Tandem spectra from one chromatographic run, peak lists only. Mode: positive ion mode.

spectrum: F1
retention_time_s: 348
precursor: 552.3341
mzs: [153.124, 163.142, 177.008, 181.162, 185.011, 187.060, 204.100, 211.132, 213.755, 227.029, 237.108, 239.160, 245.103, 266.145, 273.121, 283.140, 286.183, 291.139, 305.134, 317.138, 333.163, 340.312, 357.195, 385.218, 406.275, 409.286, 515.414, 550.627]
intensities: [18, 14, 13, 18, 24, 15, 11, 26, 13, 20, 11, 50, 11, 11, 12, 19, 12, 12, 24, 17, 11, 24, 69, 49, 11, 100, 12, 30]

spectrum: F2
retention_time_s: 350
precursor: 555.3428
mzs: [85.028, 134.993, 163.145, 167.002, 169.043, 187.057, 203.025, 211.130, 229.146, 239.159, 245.033, 245.104, 255.131, 263.055, 263.111, 273.136, 287.129, 317.127, 340.325, 357.190, 358.189, 385.222, 386.225, 409.293, 410.296, 425.248, 443.264, 555.351]
intensities: [5, 3, 3, 4, 4, 4, 4, 34, 3, 19, 5, 4, 3, 5, 4, 6, 3, 5, 5, 37, 8, 9, 4, 55, 17, 5, 4, 100]

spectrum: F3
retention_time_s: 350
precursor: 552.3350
mzs: [85.026, 163.147, 171.136, 173.012, 181.157, 203.027, 211.128, 225.027, 239.160, 245.105, 263.046, 263.126, 269.105, 273.140, 283.259, 287.115, 291.148, 297.140, 309.152, 340.322, 357.187, 373.145, 385.225, 409.290, 410.292, 425.267, 443.266, 550.622]
intensities: [19, 17, 17, 23, 11, 13, 93, 12, 19, 25, 30, 11, 14, 23, 12, 17, 19, 10, 12, 19, 85, 12, 30, 100, 17, 12, 10, 14]

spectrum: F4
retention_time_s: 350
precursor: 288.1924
mzs: [119.070, 131.134, 139.055, 146.064, 147.063, 148.070, 158.056, 159.067, 161.051, 172.073, 174.050, 175.061, 176.068, 179.100, 184.082, 186.055, 187.058, 188.070, 189.068, 196.076, 198.092, 199.059, 200.070, 202.083, 214.137, 259.172, 270.174, 286.179]
intensities: [4, 4, 5, 16, 13, 7, 6, 10, 6, 10, 5, 100, 11, 5, 4, 73, 17, 27, 12, 6, 4, 4, 14, 6, 9, 6, 4, 97]

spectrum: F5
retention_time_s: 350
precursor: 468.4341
mzs: [85.066, 102.097, 109.091, 185.173, 186.128, 227.145, 299.258, 307.019, 310.319, 311.292, 312.294, 328.321, 329.099, 339.248, 354.334, 368.350, 369.351, 394.364, 407.252, 413.359, 422.337, 465.253]
intensities: [5, 10, 4, 4, 4, 6, 4, 3, 4, 60, 13, 14, 6, 5, 5, 100, 30, 4, 4, 5, 6, 6]

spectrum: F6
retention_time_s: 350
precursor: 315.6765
mzs: [118.084, 146.060, 147.072, 163.047, 174.052, 175.064, 176.076, 186.053, 188.070, 189.079, 191.030, 198.098, 202.092, 210.090, 216.107, 230.113, 231.091, 243.133, 244.277, 269.023, 275.163, 312.355, 313.370]
intensities: [24, 17, 40, 16, 40, 100, 30, 26, 52, 43, 24, 17, 42, 17, 28, 17, 27, 23, 39, 27, 22, 40, 27]

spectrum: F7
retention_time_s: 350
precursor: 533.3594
mzs: [69.070, 83.082, 85.024, 85.089, 93.070, 95.082, 97.065, 107.083, 108.089, 111.081, 115.075, 121.099, 125.091, 135.116, 136.119, 153.127, 154.131, 163.148, 164.153, 171.138, 172.134, 181.157, 182.159, 199.169, 199.241, 200.177, 217.173, 230.162]
intensities: [2, 3, 4, 2, 3, 5, 6, 8, 3, 3, 3, 3, 3, 24, 4, 100, 13, 48, 7, 34, 2, 66, 8, 41, 2, 5, 3, 2]

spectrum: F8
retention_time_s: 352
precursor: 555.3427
mzs: [115.070, 133.092, 169.053, 185.078, 203.018, 211.129, 237.118, 239.169, 241.149, 270.195, 271.191, 286.183, 301.146, 339.189, 340.317, 355.090, 357.188, 358.205, 366.324, 381.160, 385.215, 386.229, 407.124, 409.293, 410.301, 425.236, 553.335, 555.349]
intensities: [6, 6, 6, 6, 6, 29, 6, 7, 5, 8, 5, 8, 6, 5, 13, 6, 40, 8, 6, 6, 19, 6, 6, 58, 20, 6, 6, 100]

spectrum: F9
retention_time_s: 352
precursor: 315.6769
mzs: [146.060, 159.067, 160.069, 163.055, 170.089, 172.078, 174.052, 175.061, 176.064, 184.082, 186.059, 187.060, 188.074, 189.082, 201.024, 225.046, 227.097, 233.150, 248.982, 257.083, 258.250, 261.054, 296.329, 297.353, 305.042, 312.197, 312.371, 313.357]
intensities: [45, 25, 24, 16, 23, 16, 18, 100, 13, 32, 17, 16, 98, 38, 13, 15, 24, 23, 18, 26, 16, 15, 46, 15, 14, 23, 33, 44]

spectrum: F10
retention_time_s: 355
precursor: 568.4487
mzs: [81.066, 84.081, 102.088, 175.113, 198.098, 205.003, 211.079, 215.127, 239.174, 240.161, 243.780, 246.985, 258.158, 286.187, 290.187, 295.203, 297.145, 311.295, 314.205, 328.318, 368.352, 369.355, 371.233, 394.379, 399.151, 402.379, 506.352, 525.287]
intensities: [16, 11, 28, 7, 9, 8, 8, 8, 8, 7, 6, 6, 8, 7, 7, 9, 9, 25, 6, 10, 100, 19, 8, 6, 10, 7, 7, 7]

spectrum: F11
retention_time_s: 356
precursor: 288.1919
mzs: [146.063, 147.067, 156.075, 159.069, 160.082, 161.059, 162.056, 171.113, 172.056, 174.053, 175.061, 176.065, 184.073, 186.055, 187.050, 188.070, 189.082, 198.096, 199.071, 200.075, 201.075, 210.090, 214.091, 215.099, 230.114, 286.181, 288.195]
intensities: [5, 5, 1, 4, 2, 1, 3, 2, 2, 5, 24, 3, 2, 21, 3, 13, 1, 2, 2, 4, 2, 1, 1, 1, 1, 52, 100]

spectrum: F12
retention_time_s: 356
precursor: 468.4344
mzs: [184.168, 198.107, 253.996, 263.159, 295.192, 311.294, 312.294, 313.291, 317.195, 328.322, 329.320, 333.264, 335.969, 350.231, 354.335, 358.993, 368.356, 368.776, 369.355, 370.349, 386.280, 393.188, 412.375, 468.440]
intensities: [6, 3, 5, 3, 3, 44, 12, 2, 4, 14, 7, 3, 3, 3, 3, 2, 100, 2, 13, 7, 3, 4, 4, 18]

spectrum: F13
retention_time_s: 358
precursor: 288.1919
mzs: [131.063, 144.045, 146.065, 147.065, 148.074, 158.056, 159.067, 160.066, 162.056, 170.047, 171.113, 172.073, 174.060, 175.063, 176.070, 184.075, 184.869, 186.056, 187.052, 188.068, 189.073, 198.098, 201.079, 202.089, 220.054, 225.122, 286.178, 288.194]
intensities: [2, 2, 8, 3, 2, 3, 4, 2, 2, 2, 3, 2, 4, 47, 5, 6, 4, 24, 9, 16, 6, 2, 3, 8, 2, 2, 43, 100]

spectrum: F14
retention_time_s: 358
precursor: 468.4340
mzs: [84.081, 102.091, 121.109, 149.014, 172.115, 178.171, 184.173, 221.104, 225.218, 247.125, 255.216, 259.162, 274.181, 275.174, 286.021, 289.199, 295.192, 311.293, 312.300, 316.106, 328.322, 329.313, 331.323, 338.005, 368.350, 369.353, 414.371, 466.161]
intensities: [8, 9, 6, 7, 9, 7, 6, 10, 8, 7, 8, 8, 6, 12, 8, 6, 8, 89, 16, 7, 19, 9, 7, 9, 100, 26, 7, 6]

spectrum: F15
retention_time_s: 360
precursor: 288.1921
mzs: [81.057, 130.072, 134.065, 146.060, 147.069, 158.064, 159.067, 162.055, 170.987, 172.080, 174.080, 174.161, 175.062, 176.067, 183.071, 186.056, 187.059, 188.069, 189.073, 190.079, 196.120, 198.089, 200.078, 201.069, 202.083, 285.159, 286.182, 288.196]
intensities: [2, 2, 2, 11, 4, 2, 3, 2, 3, 4, 3, 2, 61, 5, 4, 49, 4, 12, 4, 2, 3, 2, 5, 2, 2, 2, 50, 100]

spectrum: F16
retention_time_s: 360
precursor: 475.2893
mzs: [147.117, 151.145, 162.064, 177.041, 203.075, 238.868, 251.047, 252.052, 263.148, 275.004, 284.116, 295.192, 307.108, 308.118, 309.107, 330.106, 331.222, 349.217, 355.258, 363.171, 364.166, 365.434, 388.248, 402.033, 405.158, 419.237]
intensities: [7, 10, 6, 5, 5, 9, 100, 14, 5, 4, 6, 4, 98, 18, 6, 6, 8, 8, 6, 88, 16, 4, 5, 5, 6, 9]

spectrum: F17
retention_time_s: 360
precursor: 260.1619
mzs: [146.059, 147.067, 158.056, 159.073, 172.081, 174.060, 175.064, 176.060, 186.057, 187.086, 188.071, 202.087, 204.081, 229.157, 242.160, 245.184, 247.074, 257.154, 258.147, 260.164]
intensities: [7, 17, 5, 11, 11, 5, 43, 8, 10, 6, 11, 6, 5, 4, 5, 4, 5, 5, 13, 100]

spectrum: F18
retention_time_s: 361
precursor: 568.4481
mzs: [123.117, 175.071, 202.999, 215.123, 220.176, 239.163, 251.139, 267.092, 286.172, 290.208, 296.332, 311.297, 312.294, 313.283, 323.755, 355.342, 367.032, 368.351, 369.352, 372.068, 377.126, 415.188, 419.133, 423.293, 460.275, 530.029, 535.336, 568.454]
intensities: [7, 6, 7, 7, 6, 4, 5, 5, 5, 7, 4, 32, 10, 7, 6, 7, 4, 100, 18, 4, 4, 6, 4, 6, 6, 9, 4, 7]

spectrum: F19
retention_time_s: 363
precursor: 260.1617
mzs: [128.963, 130.073, 133.055, 146.058, 147.067, 149.014, 151.969, 158.064, 159.051, 172.081, 175.064, 176.076, 186.085, 188.067, 190.071, 194.001, 258.140, 260.165]
intensities: [3, 4, 5, 15, 11, 4, 3, 4, 6, 3, 55, 4, 5, 5, 4, 4, 8, 100]

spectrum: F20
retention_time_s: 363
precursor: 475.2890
mzs: [105.068, 109.098, 149.014, 153.071, 159.019, 167.027, 181.093, 203.099, 223.032, 231.147, 231.750, 235.100, 251.048, 252.051, 284.966, 287.208, 296.299, 298.145, 307.107, 308.108, 309.107, 331.212, 335.209, 357.231, 363.172, 387.251, 405.260, 473.341]
intensities: [7, 9, 7, 8, 8, 7, 8, 8, 8, 9, 9, 7, 94, 21, 9, 7, 7, 7, 100, 29, 7, 8, 7, 7, 49, 9, 6, 9]

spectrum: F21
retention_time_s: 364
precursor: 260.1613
mzs: [121.053, 133.058, 146.061, 147.063, 159.072, 162.056, 172.073, 174.052, 175.061, 176.068, 186.052, 188.073, 199.996, 201.070, 234.124]
intensities: [20, 32, 33, 20, 10, 13, 22, 14, 100, 13, 38, 14, 10, 18, 14]

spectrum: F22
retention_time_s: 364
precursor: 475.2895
mzs: [159.068, 231.140, 233.023, 251.050, 252.053, 253.036, 261.126, 271.160, 288.203, 307.109, 308.115, 325.111, 327.160, 332.229, 363.173, 364.177, 365.179, 373.287, 419.226, 421.277]
intensities: [6, 6, 5, 94, 11, 4, 5, 5, 5, 100, 16, 6, 7, 7, 59, 27, 7, 5, 7, 6]

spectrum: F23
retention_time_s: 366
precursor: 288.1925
mzs: [104.032, 118.063, 146.060, 147.065, 148.069, 158.060, 159.067, 161.051, 162.051, 172.068, 174.052, 175.062, 176.067, 184.075, 186.055, 187.060, 188.072, 189.077, 198.091, 199.095, 200.074, 201.070, 202.089, 204.100, 208.909, 214.090, 229.128, 286.181]
intensities: [4, 5, 21, 11, 5, 6, 31, 4, 6, 5, 14, 74, 30, 8, 53, 10, 35, 9, 4, 4, 5, 5, 6, 4, 7, 5, 4, 100]

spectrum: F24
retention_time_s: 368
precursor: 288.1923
mzs: [128.052, 130.065, 146.058, 147.066, 148.055, 158.056, 159.071, 174.054, 175.063, 176.071, 177.074, 184.077, 186.054, 187.062, 188.068, 190.079, 194.072, 198.094, 200.072, 201.074, 202.083, 205.048, 215.089, 216.100, 226.108, 228.106, 286.178, 288.195]
intensities: [2, 2, 5, 6, 2, 2, 4, 2, 49, 5, 2, 2, 24, 2, 12, 6, 2, 3, 5, 3, 9, 2, 2, 2, 2, 2, 35, 100]

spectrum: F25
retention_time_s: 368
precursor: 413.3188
mzs: [95.079, 123.109, 161.124, 181.161, 189.992, 244.177, 305.059, 344.149, 363.183, 367.032, 410.361]
intensities: [69, 100, 85, 82, 67, 87, 72, 67, 67, 80, 74]

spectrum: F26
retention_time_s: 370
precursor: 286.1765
mzs: [115.056, 120.045, 130.073, 134.057, 146.062, 147.067, 148.074, 158.060, 159.070, 160.066, 161.083, 162.056, 174.050, 175.062, 176.076, 186.055, 187.058, 188.072, 189.079, 198.084, 200.076, 202.092, 211.098, 214.081, 226.137, 238.130, 282.100, 286.179]
intensities: [6, 4, 8, 6, 34, 11, 5, 13, 10, 7, 5, 4, 10, 79, 8, 74, 18, 24, 4, 9, 4, 4, 4, 5, 4, 5, 4, 100]

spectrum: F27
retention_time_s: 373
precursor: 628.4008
mzs: [89.056, 130.160, 133.084, 175.063, 196.085, 282.958, 317.229, 369.357, 375.198, 377.226, 409.288, 432.762, 562.368, 603.373, 614.351, 625.372, 625.907, 626.433, 626.645, 628.409]
intensities: [8, 8, 10, 9, 7, 8, 8, 10, 9, 8, 8, 8, 10, 13, 6, 5, 8, 6, 4, 100]

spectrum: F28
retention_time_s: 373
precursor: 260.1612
mzs: [84.081, 147.064, 154.075, 158.051, 159.078, 172.073, 175.063, 176.059, 186.089, 188.073, 189.097, 258.153, 260.163]
intensities: [4, 14, 3, 7, 3, 5, 33, 6, 8, 16, 4, 4, 100]

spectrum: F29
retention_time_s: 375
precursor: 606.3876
mzs: [103.079, 111.037, 133.085, 137.130, 147.121, 172.115, 191.771, 200.068, 251.079, 255.196, 274.255, 283.269, 288.192, 291.143, 326.008, 395.302, 407.222, 408.205, 413.321, 419.238, 460.810, 549.100, 562.353, 569.906, 603.437, 604.454]
intensities: [24, 37, 26, 27, 22, 29, 32, 24, 29, 30, 31, 29, 23, 28, 29, 36, 36, 26, 27, 31, 28, 22, 42, 18, 100, 80]

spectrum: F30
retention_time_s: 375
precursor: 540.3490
mzs: [89.062, 163.137, 225.132, 241.080, 255.155, 270.122, 288.203, 290.078, 348.170, 363.184, 373.188, 390.173, 399.274, 418.247, 442.482, 497.269, 498.281, 502.358, 510.174, 521.408, 537.364, 538.325, 540.350]
intensities: [5, 7, 9, 5, 8, 10, 5, 5, 8, 5, 9, 9, 4, 6, 8, 15, 8, 5, 5, 7, 9, 9, 100]

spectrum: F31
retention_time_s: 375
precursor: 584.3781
mzs: [101.018, 102.067, 107.969, 163.031, 183.080, 199.131, 207.061, 214.119, 215.090, 239.166, 254.118, 267.186, 284.160, 286.180, 287.187, 305.198, 311.289, 325.272, 368.350, 369.353, 370.362, 421.133, 437.330, 438.330, 522.689, 569.540, 582.384, 584.380]
intensities: [9, 24, 10, 8, 9, 8, 7, 6, 7, 16, 9, 13, 8, 8, 7, 6, 30, 6, 48, 10, 9, 6, 15, 9, 8, 8, 7, 100]

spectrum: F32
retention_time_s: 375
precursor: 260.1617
mzs: [104.019, 129.071, 137.145, 142.063, 146.060, 147.064, 158.056, 159.068, 160.090, 161.035, 174.052, 175.065, 176.063, 186.050, 188.073, 189.079, 194.153, 196.076, 200.068, 202.092, 258.152, 260.162]
intensities: [4, 4, 5, 4, 8, 14, 5, 9, 5, 5, 5, 13, 3, 5, 4, 3, 4, 3, 5, 4, 5, 100]

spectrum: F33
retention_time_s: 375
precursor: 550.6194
mzs: [175.105, 211.144, 229.157, 258.947, 270.191, 281.074, 282.293, 298.350, 299.766, 325.157, 382.169, 387.245, 431.331, 487.118, 508.362, 518.312, 529.370, 548.599, 550.622]
intensities: [7, 6, 6, 5, 6, 6, 7, 17, 5, 11, 5, 5, 6, 6, 4, 6, 4, 6, 100]

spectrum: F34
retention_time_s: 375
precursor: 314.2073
mzs: [146.059, 159.068, 172.081, 174.054, 175.060, 176.065, 184.073, 185.086, 186.067, 188.073, 192.071, 200.068, 201.077, 212.109, 218.939, 230.113, 272.221, 284.224, 296.334, 297.123, 312.211, 312.359]
intensities: [31, 24, 30, 34, 100, 23, 18, 25, 12, 27, 19, 18, 18, 19, 22, 20, 18, 18, 69, 15, 16, 47]

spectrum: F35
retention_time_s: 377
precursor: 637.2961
mzs: [141.071, 147.116, 148.123, 151.008, 161.132, 163.013, 169.079, 175.012, 227.053, 239.049, 240.052, 295.110, 307.012, 313.121, 337.022, 338.024, 355.036, 393.086, 394.089, 407.355, 413.047, 428.120, 469.120, 525.181, 526.184, 581.245, 582.244, 583.246]
intensities: [7, 7, 3, 2, 5, 5, 2, 2, 5, 7, 4, 3, 3, 2, 66, 5, 2, 50, 6, 2, 3, 2, 6, 28, 8, 100, 22, 4]

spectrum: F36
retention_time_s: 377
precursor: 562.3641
mzs: [69.067, 93.070, 110.106, 125.091, 133.087, 139.138, 144.076, 147.113, 163.151, 179.155, 181.157, 182.158, 199.172, 209.190, 256.144, 258.168, 283.268, 298.167, 301.279, 303.141, 316.219, 335.245, 385.253, 435.245, 473.289, 491.276, 559.410, 560.440]
intensities: [23, 25, 28, 26, 35, 18, 69, 25, 45, 16, 62, 25, 76, 23, 23, 21, 25, 25, 33, 36, 27, 19, 16, 20, 23, 23, 100, 19]

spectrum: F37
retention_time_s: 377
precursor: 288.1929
mzs: [104.043, 119.077, 130.073, 146.061, 147.067, 148.066, 158.064, 159.059, 160.082, 162.048, 175.061, 176.065, 179.066, 184.073, 185.902, 186.055, 187.055, 188.070, 189.075, 190.080, 194.099, 201.079, 202.092, 232.177, 270.195, 273.211, 286.181, 288.197]
intensities: [4, 3, 7, 8, 7, 4, 5, 7, 4, 4, 65, 8, 6, 7, 6, 37, 8, 20, 8, 4, 4, 3, 4, 4, 4, 5, 58, 100]

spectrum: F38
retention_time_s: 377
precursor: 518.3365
mzs: [149.045, 212.155, 221.133, 251.058, 255.094, 265.075, 283.172, 319.207, 333.171, 351.245, 363.166, 377.201, 388.173, 398.272, 447.268, 448.995, 515.384, 516.398, 518.343]
intensities: [13, 12, 10, 7, 12, 8, 10, 9, 12, 9, 5, 15, 8, 6, 7, 8, 34, 11, 100]

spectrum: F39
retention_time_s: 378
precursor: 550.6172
mzs: [76.934, 126.105, 169.192, 195.140, 241.070, 251.079, 298.351, 311.251, 333.171, 333.974, 345.226, 346.246, 354.274, 360.153, 378.241, 414.137, 437.042, 455.339, 497.242, 504.288, 518.341, 550.625]
intensities: [5, 5, 7, 6, 9, 9, 10, 5, 5, 5, 5, 4, 4, 10, 8, 4, 5, 5, 7, 7, 5, 100]

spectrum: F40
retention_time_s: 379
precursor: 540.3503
mzs: [107.097, 161.132, 177.118, 189.035, 195.149, 208.108, 227.106, 247.065, 260.173, 286.183, 331.938, 333.182, 350.123, 351.162, 368.157, 403.236, 441.330, 443.314, 487.582, 537.363, 540.353]
intensities: [7, 5, 4, 6, 6, 4, 7, 5, 5, 4, 8, 5, 4, 5, 6, 6, 4, 4, 5, 4, 100]

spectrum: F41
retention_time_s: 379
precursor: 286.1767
mzs: [83.079, 93.052, 146.059, 147.067, 158.064, 159.061, 174.054, 175.063, 176.072, 177.126, 186.056, 187.064, 188.068, 198.085, 200.073, 201.078, 202.080, 203.090, 212.106, 214.081, 258.181, 262.993, 268.052, 272.200, 273.200, 284.192, 284.313, 286.180]
intensities: [5, 6, 16, 18, 4, 10, 9, 85, 9, 4, 89, 9, 21, 6, 14, 6, 16, 4, 3, 5, 14, 4, 6, 15, 11, 5, 4, 100]

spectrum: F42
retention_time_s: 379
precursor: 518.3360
mzs: [130.925, 169.059, 172.115, 189.044, 200.158, 243.163, 260.169, 261.157, 283.172, 290.067, 311.296, 362.370, 515.392, 516.387, 518.341]
intensities: [12, 12, 8, 8, 9, 11, 9, 11, 9, 10, 8, 7, 90, 21, 100]

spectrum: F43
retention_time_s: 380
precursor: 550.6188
mzs: [183.054, 207.107, 215.136, 226.108, 231.207, 257.134, 264.961, 271.023, 276.105, 288.203, 294.196, 296.168, 298.350, 310.296, 321.306, 392.303, 413.298, 455.339, 502.272, 518.341, 545.967, 547.398, 550.626]
intensities: [7, 6, 9, 8, 6, 6, 9, 8, 8, 9, 7, 9, 17, 6, 6, 7, 7, 6, 5, 8, 8, 7, 100]

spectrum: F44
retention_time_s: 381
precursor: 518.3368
mzs: [144.083, 149.022, 166.089, 172.073, 175.046, 180.074, 202.129, 215.080, 241.126, 260.169, 277.102, 305.142, 313.290, 316.163, 327.229, 406.250, 413.282, 419.199, 443.287, 449.225, 483.369, 508.448, 514.893, 515.386, 516.393, 518.341]
intensities: [10, 5, 8, 5, 5, 9, 7, 8, 8, 11, 7, 6, 4, 5, 7, 5, 6, 7, 6, 5, 6, 5, 4, 37, 27, 100]

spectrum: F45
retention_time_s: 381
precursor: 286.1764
mzs: [130.063, 142.063, 146.060, 147.065, 159.062, 160.066, 168.083, 173.086, 173.985, 175.061, 176.068, 184.084, 186.054, 187.060, 188.071, 198.093, 200.065, 201.081, 202.087, 223.061, 224.148, 233.169, 243.103, 263.159, 272.205, 273.195, 284.289, 286.180]
intensities: [6, 8, 9, 13, 6, 5, 5, 5, 6, 100, 10, 4, 60, 14, 20, 5, 6, 19, 8, 5, 7, 5, 3, 4, 11, 8, 6, 95]

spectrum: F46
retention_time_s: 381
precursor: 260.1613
mzs: [119.077, 130.073, 146.056, 147.061, 155.057, 162.048, 163.064, 172.073, 175.062, 186.062, 188.116, 199.167, 202.083, 226.137, 260.165]
intensities: [4, 3, 13, 7, 5, 5, 3, 6, 24, 4, 4, 4, 3, 3, 100]

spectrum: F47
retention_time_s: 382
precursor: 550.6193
mzs: [104.058, 270.195, 270.332, 274.181, 286.180, 298.354, 299.347, 313.211, 322.129, 340.176, 460.290, 507.399, 513.318, 518.341, 518.849, 526.836, 547.861, 548.279, 550.626]
intensities: [6, 4, 5, 5, 7, 12, 12, 7, 6, 8, 7, 4, 5, 12, 8, 4, 6, 4, 100]

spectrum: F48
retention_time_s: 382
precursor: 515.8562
mzs: [89.062, 131.158, 172.090, 182.038, 189.041, 245.984, 293.170, 300.948, 302.221, 317.240, 331.226, 333.182, 342.072, 392.304, 400.961, 443.301, 462.316, 468.228, 501.344, 513.286]
intensities: [66, 79, 55, 50, 58, 58, 55, 71, 84, 61, 74, 90, 66, 66, 79, 63, 58, 100, 61, 76]

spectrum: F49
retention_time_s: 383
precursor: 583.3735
mzs: [85.030, 102.091, 115.077, 165.064, 185.008, 188.064, 200.176, 219.182, 221.036, 228.126, 239.164, 240.161, 241.209, 249.022, 255.155, 270.186, 286.182, 299.214, 311.305, 357.176, 385.218, 413.256, 437.321, 438.321, 459.155, 472.333, 580.447, 581.369]
intensities: [15, 10, 12, 14, 12, 13, 11, 9, 9, 10, 81, 11, 12, 13, 9, 19, 23, 12, 13, 12, 25, 15, 100, 33, 12, 9, 9, 10]

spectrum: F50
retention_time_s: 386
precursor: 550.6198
mzs: [171.146, 208.135, 244.128, 256.164, 261.177, 283.107, 295.192, 296.343, 298.350, 299.357, 301.135, 308.133, 331.206, 332.222, 368.193, 379.159, 475.288, 547.293, 550.625]
intensities: [4, 3, 4, 4, 4, 4, 3, 3, 11, 4, 4, 4, 17, 2, 3, 3, 6, 4, 100]

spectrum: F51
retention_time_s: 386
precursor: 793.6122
mzs: [81.017, 98.991, 123.067, 150.085, 159.115, 164.123, 168.107, 178.120, 188.142, 194.143, 206.146, 219.175, 220.169, 221.175, 222.179, 223.185, 250.177, 251.186, 266.172, 267.175, 287.197, 294.141, 360.307, 406.327, 441.128, 443.206, 483.396, 705.450]
intensities: [7, 8, 6, 7, 6, 6, 6, 13, 9, 7, 9, 6, 8, 100, 16, 9, 69, 11, 25, 8, 6, 6, 10, 26, 6, 7, 7, 6]

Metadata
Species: Pseudomonas aeruginosa
Acquired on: microTOF LC
Study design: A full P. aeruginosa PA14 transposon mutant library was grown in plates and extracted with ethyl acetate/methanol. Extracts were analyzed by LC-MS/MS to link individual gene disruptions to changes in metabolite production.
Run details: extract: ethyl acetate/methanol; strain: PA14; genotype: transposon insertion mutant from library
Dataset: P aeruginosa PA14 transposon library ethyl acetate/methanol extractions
